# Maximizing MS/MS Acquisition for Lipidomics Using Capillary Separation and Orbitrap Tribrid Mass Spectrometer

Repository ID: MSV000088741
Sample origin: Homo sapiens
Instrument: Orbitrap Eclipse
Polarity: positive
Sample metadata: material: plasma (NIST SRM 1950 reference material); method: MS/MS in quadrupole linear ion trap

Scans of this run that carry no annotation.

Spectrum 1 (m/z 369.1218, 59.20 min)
m/e | intensity (%)
72.968 | 63
91.041 | 74
101.014 | 40
112.023 | 25
129.056 | 68
130.015 | 40
147.057 | 32
285.011 | 36
285.891 | 100
356.057 | 30

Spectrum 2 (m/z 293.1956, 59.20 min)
m/e | intensity (%)
73.026 | 21
90.972 | 22
225.017 | 100
227.023 | 16

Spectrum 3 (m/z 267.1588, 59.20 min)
m/e | intensity (%)
56.917 | 100
81.072 | 54
84.995 | 83
94.982 | 72
99.018 | 93
109.053 | 60
123.084 | 59
151.062 | 46
231.164 | 65
248.993 | 98

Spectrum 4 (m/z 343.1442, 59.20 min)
m/e | intensity (%)
56.911 | 21
72.958 | 35
91.076 | 43
93.046 | 11
94.952 | 9
99.111 | 10
105.011 | 33
163.071 | 100
202.009 | 11
220.163 | 18

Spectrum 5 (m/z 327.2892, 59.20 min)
m/e | intensity (%)
66.968 | 5
95.099 | 6
98.965 | 100
113.091 | 7
153.043 | 21
174.900 | 13
214.958 | 5
229.166 | 7
233.061 | 26
251.018 | 7

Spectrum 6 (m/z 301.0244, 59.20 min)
m/e | intensity (%)
54.980 | 19
110.947 | 16
113.060 | 32
125.968 | 19
215.833 | 19
216.224 | 19
241.962 | 100
244.776 | 15
255.055 | 72
283.295 | 27

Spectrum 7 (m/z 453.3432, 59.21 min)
m/e | intensity (%)
113.989 | 43
180.846 | 35
209.870 | 47
210.203 | 76
340.978 | 34
367.259 | 31
369.254 | 31
380.875 | 29
429.114 | 36
435.373 | 100

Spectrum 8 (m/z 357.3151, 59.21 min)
m/e | intensity (%)
57.007 | 38
72.991 | 69
91.005 | 66
98.956 | 25
161.035 | 19
270.820 | 23
283.207 | 33
284.800 | 17
287.012 | 100
339.009 | 18

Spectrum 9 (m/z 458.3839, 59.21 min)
m/e | intensity (%)
72.911 | 17
90.974 | 20
149.047 | 63
167.037 | 52
221.073 | 45
224.980 | 100
239.123 | 70
295.130 | 17
299.064 | 77
369.069 | 13

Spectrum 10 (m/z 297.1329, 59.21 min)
m/e | intensity (%)
56.939 | 26
68.978 | 17
72.997 | 36
74.006 | 17
92.970 | 21
99.085 | 33
226.022 | 69
226.935 | 91
227.940 | 100
283.904 | 24

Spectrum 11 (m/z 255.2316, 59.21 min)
m/e | intensity (%)
54.923 | 36
56.975 | 100
69.050 | 36
83.043 | 48
98.929 | 35
107.960 | 95
135.967 | 41
141.025 | 40
155.046 | 33
211.071 | 32

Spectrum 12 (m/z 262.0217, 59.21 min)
m/e | intensity (%)
59.026 | 8
81.007 | 8
115.061 | 14
122.994 | 14
196.801 | 10
200.034 | 10
204.113 | 55
218.137 | 11
222.081 | 100
246.074 | 9

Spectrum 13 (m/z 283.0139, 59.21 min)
m/e | intensity (%)
54.933 | 18
56.946 | 3
70.980 | 3
88.054 | 46
89.017 | 24
100.025 | 3
142.051 | 100
143.050 | 94
213.999 | 3
249.269 | 3

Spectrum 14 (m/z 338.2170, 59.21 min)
m/e | intensity (%)
87.013 | 21
96.881 | 22
101.021 | 100
111.021 | 39
171.177 | 19
214.837 | 26
249.766 | 14
250.996 | 15
303.102 | 23
320.346 | 16

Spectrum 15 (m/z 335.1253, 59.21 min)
m/e | intensity (%)
71.022 | 25
85.067 | 52
91.013 | 17
95.124 | 12
121.117 | 64
148.954 | 100
173.048 | 13
241.051 | 61
307.346 | 13
317.105 | 21

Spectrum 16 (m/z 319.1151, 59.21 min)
m/e | intensity (%)
56.889 | 16
70.998 | 11
75.039 | 16
98.974 | 100
121.061 | 55
149.151 | 16
187.040 | 10
225.025 | 26
254.959 | 10
301.223 | 44

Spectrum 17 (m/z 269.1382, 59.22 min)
m/e | intensity (%)
54.964 | 26
56.936 | 36
70.995 | 49
80.972 | 15
95.032 | 10
97.132 | 15
99.074 | 100
100.101 | 39
102.051 | 9
158.061 | 46

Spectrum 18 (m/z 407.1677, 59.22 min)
m/e | intensity (%)
71.039 | 50
127.119 | 49
143.023 | 62
170.056 | 49
242.013 | 44
298.874 | 67
333.021 | 52
348.931 | 100
365.447 | 44
389.009 | 58

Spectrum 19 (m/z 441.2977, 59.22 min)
m/e | intensity (%)
99.111 | 100
180.952 | 4
315.040 | 2
352.165 | 36
369.117 | 2

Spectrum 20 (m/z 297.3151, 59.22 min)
m/e | intensity (%)
54.947 | 18
56.944 | 24
68.982 | 15
72.976 | 20
81.040 | 11
91.037 | 25
224.932 | 32
227.058 | 100
228.958 | 12
282.967 | 13

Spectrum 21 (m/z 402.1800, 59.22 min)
m/e | intensity (%)
149.012 | 82
223.083 | 76
225.073 | 57
226.075 | 55
227.245 | 53
228.033 | 100
239.981 | 51
241.004 | 51
296.770 | 48
298.208 | 80

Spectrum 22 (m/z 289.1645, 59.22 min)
m/e | intensity (%)
56.899 | 51
71.010 | 54
81.036 | 63
85.084 | 49
109.090 | 55
113.083 | 46
123.008 | 52
124.932 | 47
173.110 | 45
271.239 | 100

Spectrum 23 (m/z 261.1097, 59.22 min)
m/e | intensity (%)
56.943 | 51
69.061 | 34
94.992 | 23
109.041 | 67
111.029 | 24
120.974 | 33
160.021 | 72
215.191 | 30
216.150 | 53
243.056 | 100

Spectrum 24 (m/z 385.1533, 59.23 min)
m/e | intensity (%)
70.993 | 17
73.010 | 20
101.040 | 21
111.076 | 55
129.009 | 100
147.043 | 42
226.939 | 18
227.945 | 16
241.051 | 18
355.030 | 20

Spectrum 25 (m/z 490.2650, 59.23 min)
m/e | intensity (%)
99.071 | 100
100.032 | 27
148.936 | 19
159.129 | 18
183.206 | 19
232.935 | 19
305.670 | 18
401.777 | 21
412.249 | 20
419.946 | 59

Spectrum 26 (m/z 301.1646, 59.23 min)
m/e | intensity (%)
54.930 | 23
97.082 | 20
98.964 | 30
189.157 | 22
215.081 | 44
215.933 | 34
223.092 | 21
242.009 | 100
255.059 | 33
285.027 | 39

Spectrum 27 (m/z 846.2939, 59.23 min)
m/e | intensity (%)
91.011 | 31
107.993 | 29
220.851 | 55
221.156 | 41
225.114 | 100
229.102 | 24
239.065 | 48
295.023 | 40
299.153 | 75
369.194 | 27

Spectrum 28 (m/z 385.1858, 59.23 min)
m/e | intensity (%)
72.955 | 23
149.088 | 21
221.075 | 26
222.099 | 35
225.005 | 85
226.049 | 100
239.075 | 38
240.089 | 49
296.098 | 27
300.001 | 25

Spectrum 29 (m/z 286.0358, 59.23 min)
m/e | intensity (%)
54.930 | 20
69.065 | 50
80.919 | 19
99.040 | 100
124.958 | 21
161.007 | 21
161.945 | 27
171.167 | 16
218.002 | 29
269.132 | 47

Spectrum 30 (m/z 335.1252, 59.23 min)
m/e | intensity (%)
56.903 | 44
70.970 | 100
101.127 | 48
189.128 | 62
231.804 | 50
255.131 | 38
282.149 | 44
283.281 | 56
294.344 | 68
301.248 | 48

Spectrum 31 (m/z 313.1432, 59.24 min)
m/e | intensity (%)
54.924 | 51
57.001 | 45
81.020 | 37
90.994 | 83
92.012 | 53
121.042 | 60
139.115 | 100
148.998 | 90
203.106 | 91
226.068 | 44

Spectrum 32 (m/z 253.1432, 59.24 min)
m/e | intensity (%)
56.915 | 52
96.982 | 19
98.998 | 67
109.108 | 22
123.123 | 40
141.012 | 75
179.039 | 36
195.093 | 19
197.083 | 100
235.045 | 26

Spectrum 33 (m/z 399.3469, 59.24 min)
m/e | intensity (%)
56.994 | 100
57.890 | 42
71.028 | 72
85.062 | 75
100.953 | 45
111.077 | 100
125.027 | 46
129.022 | 71
199.082 | 69
259.021 | 70

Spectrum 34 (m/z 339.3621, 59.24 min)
m/e | intensity (%)
57.010 | 100
68.926 | 33
70.922 | 36
80.891 | 28
83.102 | 46
85.103 | 36
94.968 | 34
109.088 | 27
120.960 | 27
205.040 | 30

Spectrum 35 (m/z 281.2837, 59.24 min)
m/e | intensity (%)
56.990 | 42
68.996 | 28
72.950 | 67
83.035 | 27
90.922 | 57
97.114 | 31
123.136 | 35
149.016 | 29
265.059 | 55
266.928 | 100

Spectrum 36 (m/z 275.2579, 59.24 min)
m/e | intensity (%)
71.040 | 31
95.121 | 36
104.942 | 44
144.898 | 30
147.179 | 25
149.080 | 30
151.166 | 36
177.090 | 35
215.030 | 29
257.163 | 100

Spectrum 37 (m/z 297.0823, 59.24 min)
m/e | intensity (%)
73.026 | 31
91.036 | 25
225.003 | 19
225.985 | 51
226.791 | 32
227.125 | 30
228.092 | 100
229.877 | 27
270.146 | 18
282.145 | 24

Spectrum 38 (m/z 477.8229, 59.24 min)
m/e | intensity (%)
148.989 | 46
222.096 | 59
223.087 | 37
224.074 | 36
225.804 | 37
239.103 | 42
296.264 | 79
298.119 | 55
303.109 | 42
372.175 | 100

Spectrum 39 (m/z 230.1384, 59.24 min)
m/e | intensity (%)
55.028 | 14
95.043 | 14
100.073 | 100
101.073 | 78
108.080 | 28
109.072 | 43
129.992 | 14
147.969 | 39
184.055 | 17
201.971 | 40

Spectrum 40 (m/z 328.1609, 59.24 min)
m/e | intensity (%)
90.993 | 100
98.933 | 27
148.965 | 56
201.093 | 7
221.064 | 6
222.940 | 25
225.016 | 7
238.850 | 7
241.129 | 23
277.189 | 6

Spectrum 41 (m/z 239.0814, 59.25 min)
m/e | intensity (%)
56.979 | 35
73.010 | 59
80.963 | 19
89.094 | 47
90.974 | 97
95.093 | 19
105.082 | 48
123.074 | 36
133.084 | 17
221.073 | 100

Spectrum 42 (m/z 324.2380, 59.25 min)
m/e | intensity (%)
56.977 | 83
58.938 | 94
86.987 | 46
101.053 | 100
113.113 | 40
115.053 | 83
128.121 | 25
197.089 | 32
306.177 | 32
307.243 | 31

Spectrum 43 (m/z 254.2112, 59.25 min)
m/e | intensity (%)
56.941 | 93
94.985 | 100
99.036 | 67
121.075 | 54
141.075 | 37
145.056 | 55
161.085 | 44
198.015 | 92
208.990 | 51
236.143 | 56

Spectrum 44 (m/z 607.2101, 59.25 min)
m/e | intensity (%)
150.973 | 43
221.069 | 78
224.880 | 43
227.086 | 70
238.987 | 100
241.027 | 45
298.977 | 54
343.176 | 38
518.230 | 34
591.324 | 34

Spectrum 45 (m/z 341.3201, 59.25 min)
m/e | intensity (%)
54.893 | 14
70.942 | 3
73.043 | 44
75.037 | 2
81.073 | 3
91.035 | 44
99.046 | 100
268.919 | 3
323.171 | 3
325.042 | 15

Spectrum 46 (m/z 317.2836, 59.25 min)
m/e | intensity (%)
57.028 | 83
81.046 | 72
93.065 | 99
97.125 | 69
109.039 | 78
133.018 | 68
139.063 | 100
140.861 | 63
226.144 | 93
299.211 | 80

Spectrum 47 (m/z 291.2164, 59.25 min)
m/e | intensity (%)
56.901 | 6
58.972 | 13
71.002 | 5
85.047 | 6
101.064 | 100
123.080 | 7
149.049 | 21
209.228 | 5
237.119 | 6
275.221 | 5

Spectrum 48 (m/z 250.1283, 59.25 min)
m/e | intensity (%)
54.936 | 42
58.975 | 68
79.020 | 52
81.106 | 76
101.069 | 70
162.139 | 42
194.050 | 67
204.021 | 45
228.884 | 42
232.028 | 100

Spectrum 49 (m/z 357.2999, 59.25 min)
m/e | intensity (%)
55.004 | 20
56.976 | 24
72.957 | 91
75.030 | 19
91.048 | 65
99.133 | 21
271.136 | 21
283.268 | 25
287.118 | 100
339.269 | 30

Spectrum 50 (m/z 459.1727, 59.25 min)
m/e | intensity (%)
149.034 | 79
167.093 | 61
221.123 | 52
222.141 | 62
224.881 | 52
225.953 | 91
238.978 | 58
240.060 | 79
298.966 | 40
300.086 | 100

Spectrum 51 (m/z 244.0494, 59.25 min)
m/e | intensity (%)
54.919 | 75
72.937 | 27
83.107 | 100
111.917 | 9
129.920 | 11
131.967 | 8
159.898 | 43
215.921 | 11
216.243 | 9
226.101 | 12

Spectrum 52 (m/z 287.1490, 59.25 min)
m/e | intensity (%)
56.944 | 23
62.891 | 23
68.950 | 70
99.101 | 100
111.119 | 68
133.132 | 18
161.982 | 21
162.979 | 18
220.012 | 18
269.299 | 31

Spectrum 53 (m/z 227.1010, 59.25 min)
m/e | intensity (%)
54.988 | 100
56.961 | 4
69.067 | 3
73.047 | 19
83.041 | 53
84.960 | 3
109.106 | 3
120.998 | 5
123.012 | 3
209.160 | 10

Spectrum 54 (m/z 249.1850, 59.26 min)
m/e | intensity (%)
57.005 | 27
59.040 | 28
80.985 | 28
100.984 | 42
117.911 | 31
119.054 | 32
204.076 | 39
206.097 | 30
222.074 | 35
232.125 | 100

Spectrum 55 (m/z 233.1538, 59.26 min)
m/e | intensity (%)
56.891 | 100
58.998 | 77
69.022 | 46
81.088 | 36
95.118 | 91
104.935 | 50
121.139 | 37
144.980 | 37
205.069 | 43
215.122 | 66

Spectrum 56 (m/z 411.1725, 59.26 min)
m/e | intensity (%)
230.126 | 8
230.760 | 13
231.060 | 39
243.078 | 8
272.879 | 46
327.108 | 100
330.964 | 7
368.972 | 25
369.332 | 21
393.197 | 10

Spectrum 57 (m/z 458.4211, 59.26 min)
m/e | intensity (%)
127.164 | 100
153.029 | 16
180.868 | 21
181.185 | 22
185.013 | 7
199.125 | 26
201.997 | 8
202.811 | 21
203.224 | 28
306.054 | 11

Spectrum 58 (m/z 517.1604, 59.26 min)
m/e | intensity (%)
72.977 | 20
149.085 | 17
221.123 | 89
224.859 | 51
225.168 | 51
239.002 | 100
294.834 | 18
313.070 | 17
354.940 | 27
359.224 | 30

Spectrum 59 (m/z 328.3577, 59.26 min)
m/e | intensity (%)
57.000 | 9
70.971 | 6
72.978 | 7
91.076 | 7
111.102 | 7
202.216 | 5
221.029 | 72
225.007 | 33
239.101 | 100
251.931 | 6

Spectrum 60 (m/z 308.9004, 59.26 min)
m/e | intensity (%)
58.914 | 100
68.993 | 4
71.049 | 4
85.112 | 5
107.058 | 3
122.969 | 5
125.047 | 3
147.074 | 7
219.061 | 4
291.080 | 9

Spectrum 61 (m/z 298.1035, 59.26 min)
m/e | intensity (%)
72.925 | 29
73.935 | 29
91.929 | 26
93.129 | 32
98.964 | 23
226.079 | 99
226.958 | 65
228.093 | 100
280.133 | 25
284.120 | 35

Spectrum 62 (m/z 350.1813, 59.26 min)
m/e | intensity (%)
99.015 | 100
112.947 | 28
117.038 | 40
146.943 | 39
147.988 | 48
171.109 | 35
229.841 | 25
315.057 | 38
332.143 | 32
333.298 | 32

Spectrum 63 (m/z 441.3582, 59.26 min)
m/e | intensity (%)
98.967 | 100
153.068 | 3
180.806 | 3
198.930 | 5
234.864 | 2
315.127 | 4
352.100 | 38

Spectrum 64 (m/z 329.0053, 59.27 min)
m/e | intensity (%)
91.012 | 100
98.937 | 42
148.962 | 41
201.130 | 9
220.124 | 7
221.048 | 8
223.068 | 21
226.848 | 8
241.013 | 16
270.049 | 6

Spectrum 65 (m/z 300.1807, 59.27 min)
m/e | intensity (%)
56.995 | 100
82.995 | 27
84.990 | 39
97.063 | 52
111.108 | 24
184.940 | 26
214.953 | 25
265.223 | 33
281.921 | 32
282.275 | 45

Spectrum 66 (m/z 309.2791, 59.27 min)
m/e | intensity (%)
56.912 | 15
58.892 | 100
108.990 | 3
117.041 | 12
123.137 | 6
135.005 | 3
164.978 | 2
223.067 | 2
249.034 | 2
291.028 | 4

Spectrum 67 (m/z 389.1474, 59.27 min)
m/e | intensity (%)
71.009 | 30
91.061 | 38
101.039 | 45
128.996 | 100
147.115 | 50
149.046 | 32
150.910 | 29
227.036 | 54
356.149 | 51
371.159 | 48

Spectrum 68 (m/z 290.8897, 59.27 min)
m/e | intensity (%)
56.949 | 84
70.918 | 23
99.068 | 52
121.032 | 52
135.110 | 28
151.126 | 25
162.986 | 33
178.927 | 31
189.010 | 26
218.868 | 100

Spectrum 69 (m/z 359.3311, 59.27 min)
m/e | intensity (%)
73.030 | 2
81.031 | 2
90.993 | 2
98.998 | 100
100.042 | 36
177.081 | 4
226.031 | 5
269.159 | 3
270.039 | 12
341.195 | 2

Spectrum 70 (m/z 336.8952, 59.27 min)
m/e | intensity (%)
56.897 | 23
59.053 | 45
86.960 | 100
131.012 | 19
185.239 | 19
234.170 | 19
279.054 | 20
290.955 | 24
301.144 | 62
309.073 | 42

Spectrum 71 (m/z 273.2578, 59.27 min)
m/e | intensity (%)
56.977 | 36
69.024 | 40
95.119 | 32
121.069 | 21
123.144 | 26
137.027 | 21
174.946 | 49
186.997 | 42
215.003 | 37
255.216 | 100

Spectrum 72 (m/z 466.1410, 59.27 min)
m/e | intensity (%)
89.095 | 15
91.072 | 27
150.881 | 14
171.059 | 14
345.018 | 23
361.070 | 55
362.931 | 100
376.194 | 16
393.173 | 16
433.038 | 47

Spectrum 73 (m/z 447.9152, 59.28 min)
m/e | intensity (%)
90.930 | 26
98.942 | 91
150.144 | 18
167.031 | 24
208.961 | 63
307.302 | 18
320.950 | 53
360.043 | 23
360.948 | 31
362.044 | 100

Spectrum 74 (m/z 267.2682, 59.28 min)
m/e | intensity (%)
57.010 | 37
84.916 | 48
95.075 | 27
97.114 | 23
99.001 | 67
109.120 | 32
137.128 | 23
148.948 | 30
158.906 | 25
248.955 | 100

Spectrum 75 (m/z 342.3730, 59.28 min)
m/e | intensity (%)
54.929 | 29
57.008 | 100
70.930 | 48
85.060 | 38
87.998 | 26
91.056 | 52
100.038 | 66
109.134 | 41
111.142 | 26
125.152 | 26

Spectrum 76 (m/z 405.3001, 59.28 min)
m/e | intensity (%)
71.076 | 77
149.056 | 61
222.111 | 63
223.115 | 63
226.042 | 52
227.016 | 70
228.106 | 100
241.033 | 61
297.989 | 52
316.080 | 61

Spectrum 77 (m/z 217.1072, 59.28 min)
m/e | intensity (%)
76.986 | 20
94.980 | 100
105.061 | 18
121.151 | 2
140.908 | 34
161.077 | 3

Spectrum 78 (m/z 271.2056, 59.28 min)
m/e | intensity (%)
54.981 | 100
56.970 | 74
80.982 | 60
82.918 | 42
88.074 | 67
99.069 | 41
109.023 | 76
130.111 | 76
147.069 | 56
229.038 | 72

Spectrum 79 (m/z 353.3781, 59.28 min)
m/e | intensity (%)
56.943 | 100
69.017 | 68
85.097 | 40
97.079 | 44
98.933 | 63
99.979 | 28
111.071 | 35
123.099 | 26
251.207 | 25
335.247 | 60

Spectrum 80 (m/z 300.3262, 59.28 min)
m/e | intensity (%)
57.015 | 94
68.964 | 53
70.984 | 56
82.967 | 36
85.082 | 55
123.025 | 35
129.059 | 30
133.049 | 33
264.827 | 33
282.000 | 100

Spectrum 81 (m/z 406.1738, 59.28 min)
m/e | intensity (%)
135.167 | 69
149.090 | 89
150.927 | 57
222.850 | 64
225.162 | 87
228.034 | 67
249.258 | 81
296.925 | 71
299.079 | 100
301.832 | 77

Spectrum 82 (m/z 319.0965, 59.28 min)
m/e | intensity (%)
98.909 | 100
106.891 | 11
113.961 | 12
121.026 | 57
127.083 | 12
191.147 | 18
209.067 | 11
224.852 | 23
301.154 | 16
309.066 | 11

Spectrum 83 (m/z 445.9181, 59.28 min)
m/e | intensity (%)
72.973 | 27
91.024 | 22
98.976 | 85
149.018 | 16
167.103 | 8
325.978 | 8
342.088 | 13
358.794 | 13
359.212 | 13
359.964 | 100

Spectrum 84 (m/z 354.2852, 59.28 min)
m/e | intensity (%)
56.925 | 19
58.920 | 43
86.996 | 100
88.013 | 22
101.062 | 30
103.020 | 36
145.020 | 13
210.015 | 12
224.941 | 13
265.980 | 14

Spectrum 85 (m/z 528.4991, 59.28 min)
m/e | intensity (%)
100.117 | 45
102.140 | 100
141.087 | 14
263.941 | 13
354.360 | 15
393.163 | 13
401.910 | 14
479.827 | 16
483.162 | 60
501.420 | 26

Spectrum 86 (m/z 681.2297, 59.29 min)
m/e | intensity (%)
148.902 | 41
220.976 | 100
225.040 | 56
239.117 | 59
295.130 | 54
299.131 | 66
369.157 | 51
377.084 | 30
487.276 | 31
582.291 | 57

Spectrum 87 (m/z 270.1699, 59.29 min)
m/e | intensity (%)
54.916 | 26
55.894 | 9
57.022 | 21
58.914 | 7
71.025 | 20
85.116 | 7
99.092 | 100
100.106 | 46
158.059 | 20
196.124 | 7

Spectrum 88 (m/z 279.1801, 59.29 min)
m/e | intensity (%)
56.998 | 36
69.048 | 22
70.998 | 19
73.054 | 55
91.081 | 59
148.985 | 25
150.910 | 16
224.993 | 14
265.036 | 39
266.973 | 100

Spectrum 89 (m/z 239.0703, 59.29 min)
m/e | intensity (%)
70.946 | 12
72.981 | 39
89.104 | 15
90.976 | 36
95.042 | 15
105.952 | 12
121.988 | 13
158.117 | 32
212.052 | 13
221.927 | 100

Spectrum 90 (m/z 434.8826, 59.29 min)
m/e | intensity (%)
98.974 | 100
202.146 | 21
211.022 | 23
212.147 | 21
295.036 | 17
297.003 | 29
329.862 | 54
351.052 | 26
376.214 | 19
383.361 | 18

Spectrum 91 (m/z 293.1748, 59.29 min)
m/e | intensity (%)
87.073 | 49
101.081 | 74
123.144 | 47
156.866 | 92
160.987 | 70
171.150 | 100
217.274 | 41
221.139 | 91
231.094 | 49
238.287 | 35

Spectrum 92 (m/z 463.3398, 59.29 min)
m/e | intensity (%)
91.016 | 15
149.032 | 10
167.003 | 7
168.061 | 7
341.996 | 13
358.847 | 17
359.207 | 15
360.037 | 100
430.065 | 43
446.168 | 7

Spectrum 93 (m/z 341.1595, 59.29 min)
m/e | intensity (%)
54.904 | 15
57.019 | 3
72.973 | 79
83.007 | 3
91.067 | 83
95.046 | 3
99.103 | 100
121.064 | 2
225.115 | 3
324.956 | 34

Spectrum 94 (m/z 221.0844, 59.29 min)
m/e | intensity (%)
56.933 | 4
72.984 | 23
75.040 | 8
90.971 | 22
93.091 | 9
149.003 | 100
163.088 | 5
177.079 | 7
205.103 | 3
208.882 | 4

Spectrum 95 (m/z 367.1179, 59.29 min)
m/e | intensity (%)
56.912 | 15
58.973 | 28
84.984 | 21
125.041 | 7
226.006 | 55
244.084 | 100
261.820 | 12
284.881 | 9
296.866 | 8
349.266 | 7

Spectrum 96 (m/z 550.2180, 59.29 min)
m/e | intensity (%)
148.898 | 48
221.018 | 89
222.132 | 63
223.053 | 88
226.937 | 62
239.260 | 61
240.084 | 100
241.145 | 98
242.154 | 51
372.196 | 78

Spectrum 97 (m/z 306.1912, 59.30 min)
m/e | intensity (%)
54.899 | 10
56.920 | 6
73.010 | 11
88.097 | 8
99.006 | 100
111.004 | 6
113.019 | 6
143.169 | 8
164.996 | 9
207.050 | 6

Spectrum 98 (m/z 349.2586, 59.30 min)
m/e | intensity (%)
57.000 | 20
99.076 | 14
121.049 | 12
147.067 | 100
149.060 | 28
161.005 | 8
164.796 | 9
228.948 | 52
244.927 | 8
332.169 | 9

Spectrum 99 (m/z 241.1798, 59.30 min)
m/e | intensity (%)
56.960 | 100
68.977 | 50
85.052 | 44
97.061 | 77
105.058 | 50
107.097 | 51
109.031 | 56
111.082 | 55
205.230 | 44
223.073 | 85

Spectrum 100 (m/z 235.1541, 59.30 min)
m/e | intensity (%)
57.010 | 100
95.057 | 6
101.035 | 4
107.087 | 3
109.114 | 4
119.089 | 4
123.075 | 8
147.064 | 4
175.096 | 4
179.081 | 96

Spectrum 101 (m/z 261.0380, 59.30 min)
m/e | intensity (%)
57.057 | 100
95.078 | 44
132.925 | 45
145.089 | 50
149.004 | 78
159.916 | 88
201.062 | 54
216.089 | 66
219.012 | 76
243.222 | 55

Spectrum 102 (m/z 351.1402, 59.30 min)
m/e | intensity (%)
57.074 | 24
139.141 | 32
141.026 | 47
178.904 | 23
228.074 | 100
230.996 | 34
267.256 | 23
317.750 | 26
323.293 | 30
333.175 | 30

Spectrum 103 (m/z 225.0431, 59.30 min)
m/e | intensity (%)
54.963 | 100
56.950 | 4
69.011 | 3
73.013 | 22
83.051 | 55
95.057 | 3
107.021 | 3
120.966 | 2
123.073 | 2
209.148 | 8

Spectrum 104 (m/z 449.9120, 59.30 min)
m/e | intensity (%)
73.021 | 31
91.015 | 32
98.976 | 100
208.820 | 48
211.002 | 74
248.011 | 22
320.829 | 49
321.237 | 24
322.804 | 38
354.977 | 30

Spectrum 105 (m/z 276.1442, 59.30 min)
m/e | intensity (%)
99.072 | 100
121.109 | 12
129.954 | 13
134.974 | 12
139.152 | 10
181.013 | 16
204.011 | 48
213.159 | 11
222.058 | 62
257.986 | 26

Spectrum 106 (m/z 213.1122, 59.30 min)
m/e | intensity (%)
54.954 | 20
56.897 | 36
68.976 | 18
88.116 | 28
94.973 | 100
99.125 | 21
138.922 | 18
141.048 | 80
158.030 | 19
186.041 | 29

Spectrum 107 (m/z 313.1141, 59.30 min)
m/e | intensity (%)
54.976 | 93
79.022 | 5
81.019 | 49
91.047 | 75
92.093 | 41
99.075 | 12
149.059 | 30
150.003 | 19
153.016 | 5
225.077 | 100

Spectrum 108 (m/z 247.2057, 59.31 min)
m/e | intensity (%)
54.959 | 24
100.128 | 55
115.005 | 19
121.005 | 20
149.039 | 19
163.004 | 19
187.127 | 19
218.886 | 32
224.055 | 100
229.187 | 30

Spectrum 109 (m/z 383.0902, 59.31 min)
m/e | intensity (%)
123.034 | 21
126.131 | 51
161.087 | 28
215.933 | 59
241.984 | 100
246.826 | 24
260.004 | 50
327.270 | 78
355.008 | 24
365.157 | 28

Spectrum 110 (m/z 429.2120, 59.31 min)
m/e | intensity (%)
72.975 | 17
91.095 | 26
98.959 | 52
149.090 | 21
167.109 | 17
203.114 | 30
204.068 | 35
205.059 | 20
341.102 | 15
358.987 | 100

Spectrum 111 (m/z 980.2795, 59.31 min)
m/e | intensity (%)
108.050 | 32
178.816 | 18
221.081 | 64
225.075 | 19
239.114 | 23
298.955 | 100
355.092 | 22
429.197 | 59
723.133 | 29
837.579 | 23

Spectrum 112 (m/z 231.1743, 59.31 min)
m/e | intensity (%)
56.921 | 61
93.086 | 61
100.988 | 49
118.993 | 48
170.982 | 57
175.040 | 83
185.077 | 100
189.177 | 57
203.057 | 45
213.094 | 94

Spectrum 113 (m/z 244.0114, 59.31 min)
m/e | intensity (%)
54.953 | 74
73.030 | 20
83.113 | 100
84.918 | 11
111.990 | 16
129.881 | 8
158.042 | 7
159.934 | 26
215.997 | 13
226.087 | 7

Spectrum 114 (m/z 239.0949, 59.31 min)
m/e | intensity (%)
72.980 | 29
73.971 | 29
91.001 | 31
92.024 | 12
123.944 | 12
130.019 | 20
133.024 | 18
158.163 | 26
212.065 | 18
222.058 | 100

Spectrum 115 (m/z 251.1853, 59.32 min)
m/e | intensity (%)
56.947 | 64
58.923 | 100
59.990 | 43
95.009 | 21
99.070 | 38
101.081 | 47
195.997 | 28
228.881 | 37
234.066 | 22
235.145 | 58

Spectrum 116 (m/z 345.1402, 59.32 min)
m/e | intensity (%)
71.016 | 14
90.886 | 11
162.930 | 12
164.813 | 10
203.983 | 24
214.893 | 16
222.131 | 100
255.846 | 9
326.796 | 9
328.108 | 23

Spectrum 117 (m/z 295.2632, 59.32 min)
m/e | intensity (%)
57.034 | 2
73.023 | 23
91.097 | 22
225.048 | 100
227.002 | 17
295.266 | 3

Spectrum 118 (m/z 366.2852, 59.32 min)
m/e | intensity (%)
56.904 | 44
88.125 | 22
99.062 | 19
101.126 | 100
109.123 | 15
117.047 | 26
161.147 | 16
284.279 | 15
316.111 | 18
348.404 | 15
